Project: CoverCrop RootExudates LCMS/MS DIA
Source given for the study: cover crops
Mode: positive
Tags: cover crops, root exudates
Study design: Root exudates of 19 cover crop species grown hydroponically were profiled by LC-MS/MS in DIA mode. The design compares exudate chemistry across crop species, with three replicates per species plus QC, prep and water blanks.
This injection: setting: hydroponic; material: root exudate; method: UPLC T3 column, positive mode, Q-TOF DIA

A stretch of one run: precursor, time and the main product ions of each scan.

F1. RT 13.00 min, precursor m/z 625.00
100.0759 52
201.0464 100
262.2535 40
279.0932 100
304.2086 81
308.2372 31
316.2065 37
318.2220 74
320.2369 61
322.2527 45
324.2690 39
332.2381 33
336.2675 31
393.3187 32
405.3179 37
423.2148 63
479.3350 40
568.5298 28

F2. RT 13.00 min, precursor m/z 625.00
100.0760 47
124.0871 27
201.0461 94
279.0934 100
304.2091 92
308.2372 31
316.2069 33
318.2213 65
320.2371 55
322.2521 37
324.2684 34
332.2368 29
334.2524 31
336.2688 32
405.3184 39
423.2149 53
550.5188 38
568.5288 38

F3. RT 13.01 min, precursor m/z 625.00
100.0760 46
201.0469 89
250.1774 44
279.0941 92
304.2087 100
308.2376 34
316.2062 31
318.2216 61
320.2370 51
322.2526 42
324.2686 33
332.2373 29
334.2536 33
336.2687 30
405.3181 35
423.2157 59
550.5194 56
568.5298 53

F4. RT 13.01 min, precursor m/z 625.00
100.0760 45
201.0469 94
250.1780 79
279.0938 100
304.2090 94
308.2375 34
316.2072 32
318.2222 67
320.2373 56
322.2536 43
324.2683 32
332.2379 26
334.2516 26
336.2687 32
405.3190 35
423.2155 54
550.5189 62
568.5298 63

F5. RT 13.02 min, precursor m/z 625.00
100.0760 38
133.0862 21
201.0468 72
250.1777 100
279.0935 75
304.2081 67
308.2369 32
316.2072 25
318.2221 54
320.2373 45
322.2528 32
324.2676 27
334.2531 27
336.2686 24
405.3181 28
423.2153 45
550.5184 60
568.5302 61

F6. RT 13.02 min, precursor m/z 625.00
100.0759 33
201.0463 64
210.1857 20
250.1780 100
279.0937 62
304.2086 44
308.2382 28
316.2062 21
318.2215 46
320.2368 36
322.2523 26
324.2683 24
334.2530 21
336.2677 22
405.3182 22
423.2151 37
550.5195 44
568.5308 42

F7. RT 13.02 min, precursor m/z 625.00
100.0761 34
201.0465 59
210.1866 19
250.1777 100
279.0936 62
304.2079 29
308.2372 35
316.2072 22
318.2220 45
320.2366 37
322.2524 25
324.2685 24
334.2534 21
336.2691 21
405.3181 23
423.2152 40
550.5197 31
568.5298 31

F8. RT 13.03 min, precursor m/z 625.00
100.0761 37
201.0468 72
250.1775 100
279.0935 72
304.2086 23
308.2379 41
316.2061 23
318.2213 50
320.2375 39
322.2531 30
324.2683 26
332.2386 22
334.2518 22
358.3470 20
405.3188 23
423.2156 44
550.5197 23
568.5296 23

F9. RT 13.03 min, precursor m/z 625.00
100.0761 47
133.0873 26
201.0464 88
250.1776 100
279.0936 91
308.2369 63
310.2524 27
316.2066 31
318.2209 66
320.2367 52
322.2528 39
324.2690 36
330.2227 26
334.2527 29
336.2684 31
358.3469 28
405.3165 32
423.2150 53

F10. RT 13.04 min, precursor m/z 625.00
100.0760 55
133.0863 30
201.0470 100
250.1774 63
279.0934 97
308.2378 63
316.2077 33
318.2217 77
320.2378 56
322.2530 46
324.2687 40
332.2380 30
334.2538 37
336.2689 34
358.3466 38
405.3189 37
423.2139 55
443.3354 29

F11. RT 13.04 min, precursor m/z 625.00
100.0759 51
124.0873 27
201.0465 100
250.1781 37
279.0941 91
308.2369 65
316.2065 32
318.2222 72
320.2365 56
322.2530 41
324.2683 40
332.2371 31
334.2519 30
336.2688 32
358.3461 41
405.3184 33
423.2155 59
581.4349 34

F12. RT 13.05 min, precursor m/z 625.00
100.0761 49
133.0865 26
201.0461 100
279.0939 97
308.2375 59
316.2068 31
318.2214 67
320.2370 54
322.2531 42
324.2685 40
332.2374 31
334.2525 34
336.2677 31
358.3476 46
405.3175 36
423.2145 48
580.4562 29
581.4335 33

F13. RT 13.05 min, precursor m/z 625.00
100.0765 54
201.0473 98
279.0938 100
308.2376 59
316.2064 33
318.2226 74
320.2378 59
322.2531 45
324.2685 42
330.2231 29
332.2383 39
334.2543 38
336.2686 36
358.3471 51
405.3194 35
423.2151 55
581.4341 29
601.4661 32

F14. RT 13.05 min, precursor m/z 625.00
100.0760 47
201.0466 94
279.0934 100
308.2377 40
316.2057 29
318.2213 56
320.2375 54
322.2533 37
324.2690 35
332.2376 33
334.2532 30
336.2685 28
338.2840 25
358.3471 51
405.3175 30
423.2148 46
443.3332 27
601.4658 50

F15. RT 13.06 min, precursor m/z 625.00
100.0760 62
201.0465 99
279.0934 99
308.2372 43
316.2065 35
318.2221 81
320.2366 70
322.2520 52
324.2686 42
332.2362 41
334.2528 40
336.2678 36
358.3470 67
405.3183 39
423.2150 52
557.4393 36
601.4636 100
602.4681 36

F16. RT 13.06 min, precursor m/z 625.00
100.0763 43
201.0469 81
279.0938 82
308.2372 26
318.2224 54
320.2374 47
322.2531 35
324.2690 35
332.2374 31
334.2524 30
336.2689 27
358.3466 48
405.3182 25
423.2166 36
443.3332 25
557.4381 34
601.4644 100
602.4685 31

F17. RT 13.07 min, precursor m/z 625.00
100.0759 31
201.0466 62
279.0939 62
308.2376 21
318.2219 42
320.2371 38
322.2520 28
324.2681 26
332.2376 25
334.2521 22
336.2680 19
358.3471 39
405.3178 20
423.2157 25
443.3303 19
557.4386 48
601.4644 100
602.4690 34

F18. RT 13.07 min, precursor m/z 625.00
100.0759 28
201.0470 47
279.0940 52
316.2069 17
318.2217 35
320.2365 32
322.2524 22
324.2690 20
332.2383 22
334.2523 18
336.2682 18
358.3469 32
405.3185 17
423.2154 19
513.4124 19
557.4387 58
601.4647 100
602.4692 29

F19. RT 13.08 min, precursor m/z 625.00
100.0763 29
201.0466 48
279.0936 47
316.2066 18
318.2213 32
320.2368 29
322.2520 21
324.2682 19
332.2371 21
334.2532 20
336.2688 18
358.3474 34
443.3315 17
513.4125 31
557.4385 81
558.4421 21
601.4645 100
602.4678 30

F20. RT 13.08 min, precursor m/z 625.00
58.0290 21
100.0759 56
124.0873 18
201.0470 46
279.0941 51
308.2386 18
318.2231 33
320.2378 32
322.2541 24
332.2379 20
334.2531 20
336.2703 18
358.3476 33
513.4136 46
557.4407 100
558.4451 26
601.4662 90
602.4698 25

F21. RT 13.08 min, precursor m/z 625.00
100.0759 20
201.0463 35
279.0932 37
318.2219 25
320.2378 27
322.2524 18
324.2683 15
332.2376 22
336.2688 15
358.3473 28
469.3856 16
513.4124 61
514.4174 15
543.1010 16
557.4388 100
558.4419 27
601.4651 61
602.4686 17

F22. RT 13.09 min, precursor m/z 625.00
100.0757 21
201.0466 54
279.0932 50
316.2072 16
318.2213 23
320.2366 26
322.2521 18
324.2681 16
332.2377 20
334.2526 15
358.3470 26
469.3854 50
513.4120 100
514.4152 26
543.0988 17
557.4385 87
558.4412 25
601.4630 22

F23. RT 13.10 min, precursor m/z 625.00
100.0758 19
201.0467 31
279.0934 33
318.2219 21
320.2371 22
322.2517 15
324.2687 12
332.2373 15
334.2529 12
336.2687 13
358.3466 21
425.3600 18
469.3858 60
470.3891 13
513.4124 100
514.4163 27
557.4385 65
558.4417 18

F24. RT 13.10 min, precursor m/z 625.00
100.0759 19
201.0468 37
279.0935 38
318.2210 21
320.2370 22
322.2523 16
324.2686 13
332.2372 16
334.2521 13
336.2685 13
358.3466 20
425.3589 30
443.3344 12
469.3857 73
470.3898 18
513.4125 100
514.4155 28
557.4380 43

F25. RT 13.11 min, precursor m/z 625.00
100.0760 20
201.0466 40
279.0936 47
284.2953 15
318.2222 22
320.2376 26
322.2529 20
324.2681 16
332.2370 16
334.2529 15
336.2691 14
358.3470 19
425.3602 41
469.3864 92
470.3898 22
513.4128 100
514.4164 24
557.4387 26

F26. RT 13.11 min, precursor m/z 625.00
100.0760 24
201.0465 53
279.0936 54
284.2949 34
318.2219 25
320.2378 26
322.2518 19
324.2684 19
332.2359 17
334.2520 17
336.2689 17
358.3467 22
425.3596 55
429.3716 20
469.3862 100
470.3898 25
513.4123 85
514.4153 22

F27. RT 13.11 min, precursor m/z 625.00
100.0758 28
201.0464 55
279.0935 57
284.2950 57
310.2531 18
318.2219 29
320.2372 32
322.2530 22
324.2681 20
332.2373 18
334.2528 20
336.2692 19
358.3476 19
425.3599 69
429.3720 31
469.3857 100
470.3896 22
513.4122 65

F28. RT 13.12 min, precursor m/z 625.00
100.0760 37
201.0465 70
279.0939 70
284.2949 100
308.2380 22
310.2534 29
318.2214 39
320.2368 39
322.2528 33
324.2683 26
332.2375 26
334.2528 24
336.2683 26
358.3457 24
425.3595 77
429.3712 47
469.3857 92
513.4129 51

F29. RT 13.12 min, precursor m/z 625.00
100.0759 31
201.0469 51
279.0938 51
284.2952 100
310.2528 21
318.2224 33
320.2374 32
322.2527 25
324.2686 21
332.2369 21
334.2535 21
336.2687 21
425.3598 49
429.3726 41
441.3009 22
447.3446 22
469.3861 50
513.4122 26

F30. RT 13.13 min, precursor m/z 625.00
100.0759 33
201.0465 63
279.0930 58
284.2945 100
310.2527 27
318.2213 35
320.2365 35
322.2518 27
324.2689 25
332.2367 25
334.2522 24
336.2679 23
425.3596 37
429.3716 39
441.2992 26
447.3443 26
469.3861 29
513.4128 22

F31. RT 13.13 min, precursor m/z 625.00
100.0760 40
201.0464 76
279.0933 72
284.2949 100
310.2520 30
316.2069 23
318.2206 38
320.2369 40
322.2531 34
324.2687 28
332.2376 27
334.2528 26
336.2682 26
425.3605 24
429.3719 32
441.2984 39
447.3447 35
448.3713 29

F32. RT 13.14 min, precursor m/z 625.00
100.0758 51
201.0464 100
279.0940 95
284.2948 88
308.2373 28
310.2524 38
318.2219 51
320.2377 51
322.2523 42
324.2684 32
330.2225 27
332.2376 36
334.2527 35
336.2683 32
429.3726 27
441.2986 57
447.3439 41
448.3722 41

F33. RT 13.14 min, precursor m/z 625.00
100.0761 56
201.0467 99
279.0937 100
284.2950 57
308.2377 32
310.2532 42
318.2215 58
320.2372 61
322.2523 48
324.2686 39
330.2225 32
332.2377 40
334.2527 42
336.2689 38
441.2985 71
443.3322 31
447.3452 45
448.3738 43

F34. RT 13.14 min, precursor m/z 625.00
100.0761 53
201.0466 100
279.0939 98
308.2372 29
310.2529 28
318.2227 54
320.2367 55
322.2525 45
324.2683 35
330.2219 28
332.2372 39
334.2532 40
336.2684 34
395.3354 25
441.2992 73
443.3320 26
447.3432 35
448.3736 31

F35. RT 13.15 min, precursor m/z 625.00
100.0757 49
201.0466 95
279.0935 100
308.2374 26
310.2528 25
318.2216 46
320.2366 51
322.2521 47
324.2685 31
330.2234 26
332.2373 36
334.2518 36
336.2678 34
338.2841 26
372.3621 25
441.2990 83
447.3442 33
471.3083 28

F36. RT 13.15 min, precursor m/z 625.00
100.0757 56
201.0464 100
279.0936 100
308.2380 34
318.2216 49
320.2372 56
322.2526 53
324.2682 37
330.2213 29
332.2379 45
334.2521 41
336.2696 40
338.2846 28
372.3613 29
441.2981 99
443.3315 30
447.3445 32
471.3095 60

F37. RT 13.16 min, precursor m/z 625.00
100.0761 54
201.0466 91
279.0931 89
308.2377 29
310.2537 24
318.2217 47
320.2369 51
322.2524 44
324.2685 34
330.2213 28
332.2371 41
334.2516 37
336.2691 39
372.3619 25
441.2980 100
443.3336 29
447.3447 25
471.3078 86

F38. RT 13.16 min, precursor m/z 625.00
100.0757 36
201.0468 67
279.0938 74
308.2376 20
318.2221 36
320.2384 41
322.2534 35
324.2685 24
332.2374 33
334.2523 29
336.2684 28
338.2852 22
340.1746 22
441.2983 75
443.3333 20
447.3447 21
471.3084 100
472.3115 26

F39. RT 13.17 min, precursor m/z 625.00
100.0760 32
201.0465 49
279.0935 50
308.2373 15
318.2212 24
320.2367 28
322.2520 28
324.2675 22
330.2221 17
332.2377 24
334.2532 24
336.2689 21
340.1740 21
441.2982 61
443.3336 16
459.2919 22
471.3085 100
472.3119 25

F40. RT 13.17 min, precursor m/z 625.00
100.0757 26
201.0468 51
279.0939 52
308.2365 14
318.2223 22
320.2379 27
322.2527 27
324.2685 18
332.2368 21
334.2523 20
336.2688 18
340.1734 22
385.2198 14
441.2989 52
443.3315 16
459.2914 23
471.3083 100
472.3119 25

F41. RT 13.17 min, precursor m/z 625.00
100.0761 28
201.0464 52
279.0939 56
308.2375 15
318.2222 23
320.2373 26
322.2525 27
324.2688 17
332.2373 20
334.2531 23
336.2688 19
340.1735 19
385.2203 17
441.2979 50
443.3343 16
459.2931 26
471.3080 100
472.3120 26

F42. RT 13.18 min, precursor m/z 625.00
100.0761 34
201.0467 58
279.0942 57
318.2219 26
320.2368 36
322.2523 32
324.2679 20
332.2383 28
334.2530 25
336.2680 22
338.2834 17
340.1732 18
385.2192 18
441.2979 69
442.3022 17
459.2920 30
471.3080 100
472.3114 25

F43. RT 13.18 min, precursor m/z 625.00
100.0760 48
201.0463 90
279.0936 99
308.2390 26
318.2222 36
320.2365 48
322.2524 42
324.2679 25
332.2369 33
334.2523 35
336.2681 29
385.2203 25
395.3344 24
441.2980 100
443.3328 25
459.2936 37
471.3074 94
472.3122 25

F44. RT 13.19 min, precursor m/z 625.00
100.0760 42
201.0470 77
279.0937 74
318.2218 32
320.2377 42
322.2528 43
324.2689 24
330.2222 23
332.2368 33
334.2539 32
336.2690 32
338.2843 24
407.3335 23
441.2981 100
442.3019 25
443.3322 25
459.2928 27
471.3090 47

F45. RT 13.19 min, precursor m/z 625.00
100.0759 37
201.0464 69
279.0936 76
310.2536 16
318.2220 27
320.2370 37
322.2516 34
324.2674 21
330.2215 18
332.2370 29
334.2526 26
336.2681 26
338.2836 18
407.3338 20
441.2980 100
442.3021 23
443.3319 19
471.3112 18

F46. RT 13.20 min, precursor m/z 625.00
100.0761 39
201.0466 67
279.0938 67
318.2217 26
320.2369 39
322.2524 35
324.2690 23
330.2221 21
332.2370 26
334.2520 27
336.2683 26
338.2841 19
372.3632 16
395.3348 18
407.3340 18
441.2980 100
442.3025 26
443.3313 20

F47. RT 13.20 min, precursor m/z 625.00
100.0760 36
124.0872 14
149.0241 15
201.0466 61
279.0936 62
318.2215 23
320.2373 34
322.2531 29
324.2688 21
330.2215 20
332.2374 24
334.2521 22
336.2676 21
338.2846 16
395.3360 15
441.2979 100
442.3020 25
443.3319 18

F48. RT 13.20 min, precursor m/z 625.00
100.0763 30
149.0237 16
201.0463 61
279.0934 62
318.2216 20
320.2370 34
322.2528 26
324.2671 17
330.2227 17
332.2376 22
334.2525 24
336.2673 19
355.0690 15
395.3334 16
407.3327 15
441.2978 100
442.3008 22
443.3334 17

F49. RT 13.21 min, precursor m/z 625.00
100.0760 28
149.0235 16
201.0466 53
279.0935 54
318.2227 19
320.2372 32
322.2524 27
324.2677 17
330.2227 19
332.2368 22
334.2525 24
336.2675 20
338.2841 17
355.0696 27
407.3332 14
441.2978 100
442.3017 25
443.3327 18

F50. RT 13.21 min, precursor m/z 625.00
100.0764 28
201.0469 58
279.0941 57
318.2222 17
320.2374 33
322.2531 24
324.2687 16
330.2229 19
332.2375 22
334.2525 21
336.2683 17
341.0182 18
355.0701 39
371.1016 27
429.0885 21
441.2982 100
442.3022 23
443.3313 16

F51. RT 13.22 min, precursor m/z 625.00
100.0757 28
201.0464 49
279.0934 51
281.0508 22
320.2369 27
322.2536 24
330.2231 18
332.2369 22
334.2524 22
336.2682 20
341.0179 30
355.0695 53
371.1009 41
387.2738 20
429.0886 33
441.2982 100
442.3024 24
445.1210 18

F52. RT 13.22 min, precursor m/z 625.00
100.0759 27
201.0467 48
279.0938 51
281.0511 30
320.2380 26
322.2531 24
332.2365 21
334.2525 24
336.2686 20
341.0178 40
355.0700 71
356.0706 21
371.1012 57
387.2743 27
429.0886 43
441.2977 100
442.3017 23
445.1206 26

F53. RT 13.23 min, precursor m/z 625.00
100.0762 29
201.0464 47
223.0644 22
279.0936 52
281.0513 31
320.2380 27
322.2524 22
332.2370 21
334.2524 22
341.0182 45
355.0699 75
356.0712 23
371.1009 60
387.2743 24
429.0888 47
441.2983 100
442.3011 25
445.1205 26

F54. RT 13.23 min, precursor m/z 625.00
100.0762 28
201.0468 50
223.0637 22
279.0937 53
281.0517 35
320.2372 25
322.2523 23
332.2378 22
334.2525 23
341.0179 46
355.0703 79
356.0712 22
371.1011 63
387.2746 23
429.0888 52
441.2982 100
442.3014 25
445.1199 30

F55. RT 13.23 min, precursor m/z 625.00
100.0760 27
149.0242 21
201.0468 52
279.0938 54
281.0511 28
320.2372 27
322.2534 24
332.2375 21
334.2534 23
340.3578 41
341.0185 41
355.0696 71
371.1014 57
387.2738 21
429.0889 45
441.2978 100
442.3016 23
445.1197 25

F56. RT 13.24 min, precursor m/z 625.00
100.0762 28
149.0239 21
201.0467 45
279.0938 46
281.0513 24
320.2377 24
322.2524 22
332.2376 21
334.2530 22
340.3574 87
341.0180 35
341.3620 20
355.0699 58
371.1011 47
429.0889 36
441.2982 100
442.3022 25
445.1200 22

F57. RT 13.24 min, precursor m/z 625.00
100.0758 16
149.0234 13
201.0464 32
279.0932 30
281.0514 11
320.2372 13
322.2527 14
332.2372 13
334.2521 14
336.2681 11
340.3572 100
341.0175 13
341.3610 21
355.0700 26
371.1008 20
429.0875 16
441.2975 60
442.3014 14

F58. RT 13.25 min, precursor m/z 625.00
100.0758 10
149.0240 8
201.0464 16
279.0934 18
320.2368 8
322.2528 9
330.2230 5
332.2378 8
334.2527 8
336.2686 7
338.2834 6
340.3575 100
341.3610 23
355.0697 10
371.1021 7
429.0887 6
441.2978 37
442.3010 9

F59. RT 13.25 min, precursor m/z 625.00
100.0757 6
149.0238 6
201.0468 11
279.0932 11
284.2954 7
320.2368 5
322.2527 6
332.2371 5
334.2529 5
336.2669 4
338.2844 4
340.3575 100
341.3611 23
355.0699 4
366.3734 6
441.2981 27
442.3022 6
443.3322 4

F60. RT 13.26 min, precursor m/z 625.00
100.0760 5
149.0239 6
201.0467 10
279.0935 9
284.2949 12
320.2372 4
322.2531 5
332.2368 4
334.2523 5
336.2689 4
338.2847 3
340.3576 100
341.3612 23
366.3732 11
441.2980 24
442.3018 6

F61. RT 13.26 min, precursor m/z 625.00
100.0759 5
149.0240 6
201.0466 10
279.0934 10
284.2954 22
285.2986 4
320.2374 4
322.2531 5
332.2370 5
334.2523 5
336.2676 4
338.2842 4
340.3575 100
341.3611 23
366.3734 19
367.3755 4
441.2977 24
442.3014 6

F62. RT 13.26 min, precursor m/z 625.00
100.0758 6
149.0238 7
201.0462 10
279.0936 11
284.2950 37
285.2984 7
320.2382 4
322.2534 6
332.2379 5
334.2532 5
336.2682 4
338.2848 4
340.3575 100
341.3608 24
366.3732 32
367.3763 8
441.2978 29
442.3012 7

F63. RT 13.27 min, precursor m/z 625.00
100.0760 8
149.0237 10
201.0469 13
279.0934 13
284.2951 62
285.2987 12
320.2373 5
322.2524 7
332.2369 7
334.2531 7
336.2672 5
340.3574 100
341.3612 23
366.3730 55
367.3765 14
441.2980 36
442.3021 9
443.3331 5

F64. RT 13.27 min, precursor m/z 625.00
100.0758 11
149.0236 15
201.0464 20
279.0936 22
284.2949 100
285.2984 19
320.2368 8
322.2534 10
330.2223 7
332.2371 10
334.2522 10
336.2675 8
340.3573 94
341.3606 22
366.3728 93
367.3767 23
441.2976 55
442.3012 15

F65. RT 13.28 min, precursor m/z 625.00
100.0758 12
149.0239 16
201.0465 20
279.0932 22
284.2948 100
285.2986 18
320.2373 8
322.2523 10
330.2226 8
332.2366 10
334.2528 11
336.2687 8
340.3572 58
341.3609 12
366.3730 91
367.3765 23
441.2975 61
442.3015 17

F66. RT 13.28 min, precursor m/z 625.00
100.0757 16
149.0236 21
201.0467 28
279.0934 26
284.2947 100
285.2981 18
320.2374 13
322.2522 14
330.2235 11
332.2367 15
334.2526 15
336.2682 11
338.2838 9
340.3572 36
366.3729 96
367.3764 23
441.2974 77
442.3013 20

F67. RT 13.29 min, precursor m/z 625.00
100.0760 21
149.0240 27
201.0465 33
279.0937 33
284.2953 85
285.2989 14
320.2370 14
322.2520 17
330.2232 16
332.2370 18
334.2526 17
336.2676 13
338.2843 12
340.3574 21
366.3734 81
367.3760 18
441.2978 100
442.3013 26

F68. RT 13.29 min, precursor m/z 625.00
100.0759 22
149.0233 32
201.0467 34
279.0932 36
284.2951 55
320.2385 17
322.2529 18
324.2686 11
330.2231 17
332.2375 22
334.2516 19
336.2685 17
338.2841 12
366.3728 51
367.3761 11
441.2972 100
442.3012 24
443.3332 12

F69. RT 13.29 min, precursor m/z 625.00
100.0759 25
149.0235 31
201.0469 42
279.0934 43
284.2954 29
320.2378 18
322.2533 21
324.2691 14
330.2237 17
332.2368 21
334.2530 23
336.2676 16
338.2838 12
366.3728 30
407.3349 11
419.3353 11
441.2980 100
442.3018 23

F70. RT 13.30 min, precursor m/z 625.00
100.0760 28
149.0238 33
201.0461 44
279.0933 43
320.2379 20
322.2527 23
324.2688 14
330.2231 17
332.2374 23
334.2526 26
336.2678 20
338.2837 14
366.3733 22
407.3329 12
419.3340 13
441.2974 100
442.3015 26
443.3310 16

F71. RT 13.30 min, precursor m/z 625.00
100.0762 33
149.0237 36
201.0461 53
279.0935 59
318.2225 15
320.2372 22
322.2526 24
324.2686 16
330.2232 17
332.2368 24
334.2517 27
336.2684 20
338.2837 13
366.3728 21
419.3342 13
441.2974 100
442.3003 24
443.3309 18

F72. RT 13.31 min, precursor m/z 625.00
100.0758 35
149.0238 37
201.0468 58
279.0933 58
318.2228 17
320.2375 25
322.2524 30
324.2685 15
330.2221 18
332.2370 28
334.2530 35
336.2684 22
338.2844 16
366.3737 30
419.3331 14
441.2981 100
442.3014 25
443.3315 19

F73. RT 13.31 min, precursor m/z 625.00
100.0759 40
149.0237 41
201.0464 74
279.0934 76
318.2229 21
320.2368 27
322.2534 36
324.2684 20
330.2227 19
332.2373 33
334.2530 39
336.2682 23
338.2841 19
349.3470 19
366.3730 43
441.2977 100
442.3008 24
443.3326 20

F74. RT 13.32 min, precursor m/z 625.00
100.0758 41
149.0234 42
201.0468 74
279.0936 67
318.2233 28
320.2372 30
322.2526 35
324.2691 17
330.2231 20
332.2374 31
334.2522 37
336.2683 26
338.2835 19
349.3466 22
366.3723 41
441.2981 100
442.3008 22
443.3334 18
